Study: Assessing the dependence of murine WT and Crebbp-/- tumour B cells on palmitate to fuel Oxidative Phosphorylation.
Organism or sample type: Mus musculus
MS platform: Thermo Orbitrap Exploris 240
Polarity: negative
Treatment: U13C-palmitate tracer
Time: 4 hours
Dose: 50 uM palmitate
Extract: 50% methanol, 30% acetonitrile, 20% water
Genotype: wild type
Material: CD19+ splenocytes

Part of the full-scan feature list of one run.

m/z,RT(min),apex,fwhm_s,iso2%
286.978,7.50,9.9e4,18,-
381.110,7.50,8.9e4,9,-
329.124,7.50,8.9e4,93,-
411.984,7.50,8.7e4,14,-
793.045,7.50,6.1e4,13,-
289.002,7.50,4.0e4,16,-
486.022,7.50,3.9e4,8,-
558.980,7.50,3.6e4,12,-
323.969,7.50,3.6e4,19,-
304.071,7.52,3.4e5,19,-
607.107,7.52,1.8e5,8,16
418.001,7.52,1.6e5,8,-
543.015,7.52,1.2e5,7,-
479.924,7.52,9.8e4,7,-
130.062,7.52,4.6e4,5,-
754.104,7.52,4.3e4,8,-
451.976,7.52,3.3e4,7,-
88.040,7.53,2.7e5,10,-
482.092,7.53,2.6e5,9,14
197.975,7.53,5.8e4,24,-
818.195,7.53,3.6e4,7,-
164.000,7.55,1.7e5,24,-
298.972,7.55,1.5e5,25,-
629.089,7.55,6.2e4,9,-
310.997,7.57,1.1e5,9,-
546.183,7.57,1.1e5,11,-
671.198,7.57,1.0e5,8,-
277.059,7.57,7.5e4,7,-
693.180,7.57,5.3e4,9,-
504.074,7.57,4.5e4,7,-
460.048,7.57,4.4e4,9,-
167.053,7.57,4.2e4,10,-
217.030,7.57,3.8e4,11,-
375.950,7.58,3.2e5,14,-
353.043,7.58,8.5e4,11,-
341.150,7.58,4.9e4,8,-
240.143,7.58,4.5e4,104,-
225.077,7.58,3.5e4,81,-
247.982,7.58,3.3e4,11,-
313.051,7.60,3.9e5,11,10
376.968,7.60,4.1e4,9,-
154.051,7.60,3.6e4,17,-
194.906,7.61,3.3e5,9,-
269.964,7.61,6.0e4,13,-
419.015,7.61,5.3e4,7,-
524.139,7.61,4.4e4,9,-
229.972,7.63,5.6e4,12,-
568.165,7.63,5.1e4,13,-
272.883,7.64,1.7e5,4,-
208.935,7.64,1.6e5,19,-
286.912,7.64,7.9e4,11,-
246.057,7.64,6.9e4,5,-
210.932,7.66,7.2e4,13,-
355.098,7.68,1.4e5,11,-
250.037,7.69,1.3e5,14,-
290.029,7.69,8.7e4,12,-
421.168,7.69,6.2e4,17,-
122.968,7.69,6.1e4,30,-
297.056,7.69,5.1e4,6,-
220.936,7.69,4.8e4,29,-
155.947,7.69,4.5e4,15,-
156.943,7.69,4.4e4,28,-
228.932,7.69,4.3e4,10,-
222.915,7.69,3.8e4,12,-
266.038,7.69,3.8e4,29,-
206.047,7.71,4.2e5,17,-
232.925,7.71,3.3e5,16,-
173.958,7.71,2.0e5,15,-
343.063,7.71,1.3e5,11,-
108.012,7.71,8.7e4,7,-
154.062,7.71,6.5e4,26,-
319.100,7.71,6.3e4,7,-
194.940,7.71,5.1e4,17,-
632.256,7.71,4.0e4,11,-
188.939,7.71,3.8e4,16,-
292.016,7.71,3.7e4,13,-
234.921,7.71,3.5e4,24,-
359.955,7.71,3.4e4,5,-
395.090,7.71,3.2e4,9,-
154.947,7.72,3.7e5,16,-
377.142,7.72,2.5e5,18,13
174.955,7.72,1.4e5,13,-
276.932,7.72,1.3e5,31,-
281.978,7.72,1.2e5,7,-
272.019,7.72,9.6e4,13,-
312.011,7.72,8.2e4,10,-
310.902,7.72,7.3e4,10,-
298.914,7.72,6.2e4,29,-
470.009,7.72,6.1e4,27,-
233.924,7.72,5.4e4,11,-
288.058,7.72,4.9e4,12,-
240.022,7.72,4.5e4,15,-
305.994,7.72,4.5e4,12,-
410.042,7.72,4.4e4,16,-
162.960,7.72,4.3e4,14,-
268.071,7.72,3.9e4,32,-
258.921,7.74,8.0e4,33,-
292.891,7.74,4.9e4,11,-
272.883,7.75,2.8e5,4,-
168.050,7.75,2.2e5,37,-
195.906,7.75,2.1e5,4,-
292.059,7.75,1.6e5,8,-
366.035,7.75,4.9e4,15,-
444.199,7.75,4.2e4,37,-
166.050,7.75,4.1e4,35,-
239.112,7.75,3.4e4,98,-
664.118,7.77,7.4e4,7,-
328.155,7.77,3.7e4,43,-
334.105,7.78,3.3e5,9,-
397.004,7.78,1.4e5,9,-
356.087,7.78,9.3e4,9,-
273.008,7.78,6.2e4,10,-
166.058,7.78,6.0e4,16,-
229.044,7.78,5.0e4,9,-
164.035,7.78,4.7e4,46,-
589.220,7.78,3.9e4,8,-
426.972,7.78,3.5e4,8,-
167.044,7.80,6.6e5,9,-
313.113,7.80,6.2e5,7,-
207.036,7.80,1.8e5,10,-
567.238,7.80,1.3e5,8,-
201.019,7.80,8.4e4,9,-
345.023,7.80,5.3e4,8,-
265.021,7.80,5.1e4,10,-
378.994,7.80,4.6e4,8,-
503.146,7.80,4.3e4,9,-
342.998,7.80,3.4e4,36,-
356.150,7.82,6.3e5,9,4
524.201,7.82,1.3e5,8,-
127.051,7.82,1.3e5,9,-
320.026,7.82,1.1e5,8,-
291.131,7.82,8.1e4,6,-
183.018,7.82,5.2e4,8,-
241.012,7.82,3.8e4,14,-
146.059,7.82,3.6e4,8,-
481.164,7.82,3.5e4,5,-
735.289,7.82,3.3e4,5,-
145.060,7.83,1.0e5,8,-
467.149,7.83,3.8e4,4,-
321.079,7.85,7.1e4,7,-
95.025,7.85,7.0e4,25,-
277.115,7.85,5.3e4,7,-
299.097,7.86,4.7e5,7,-
510.185,7.86,1.1e5,7,-
251.005,7.86,5.0e4,7,-
721.273,7.86,3.2e4,4,-
342.134,7.88,4.2e5,8,-
113.036,7.88,3.1e5,10,-
153.028,7.88,1.6e5,9,-
306.011,7.88,8.6e4,9,-
307.064,7.88,4.7e4,6,-
278.043,7.88,3.9e4,7,-
314.097,7.88,3.5e4,7,-
116.929,7.89,4.4e5,10,-
272.883,7.89,3.3e5,10,-
285.082,7.89,2.9e5,7,-
195.906,7.89,2.7e5,7,-
193.021,7.89,1.1e5,8,-
192.911,7.89,9.5e4,12,-
553.222,7.89,6.9e4,8,-
496.169,7.89,5.9e4,7,-
175.061,7.89,4.9e4,62,-
74.994,7.89,4.0e4,40,-
331.008,7.89,3.3e4,4,-
346.056,7.91,7.1e5,16,-
320.090,7.91,2.4e5,9,-
382.989,7.91,1.1e5,10,-
300.081,7.91,7.8e4,7,-
341.109,7.91,7.3e4,9,-
342.072,7.91,6.8e4,9,-
187.004,7.91,6.3e4,9,-
557.144,7.91,5.9e4,10,-
258.992,7.91,4.9e4,7,-
215.029,7.91,3.2e4,7,-
117.929,7.92,6.1e4,19,-
148.053,7.94,6.7e5,7,-
167.054,7.94,3.8e4,4,-
336.898,7.96,9.0e4,42,-
313.931,7.96,6.1e4,30,-
411.090,7.97,6.4e4,33,-
368.038,7.97,6.1e4,13,-
364.985,7.97,3.8e4,37,-
873.190,7.97,3.5e4,8,-
97.041,7.99,4.6e4,145,-
241.144,7.99,3.7e4,96,-
203.056,7.99,3.5e4,101,-
662.102,8.00,4.5e5,12,7
235.954,8.00,1.1e5,34,-
684.084,8.00,4.7e4,11,-
372.022,8.00,3.9e4,7,-
350.040,8.02,1.6e5,8,-
540.054,8.02,8.9e4,12,-
321.130,8.02,6.6e4,10,-
406.902,8.02,5.7e4,38,-
561.128,8.02,4.5e4,6,-
728.252,8.02,3.5e4,11,-
328.046,8.02,3.4e4,6,-
217.072,8.02,3.2e4,51,-
272.089,8.03,1.0e5,10,-
152.535,8.03,9.8e4,9,-
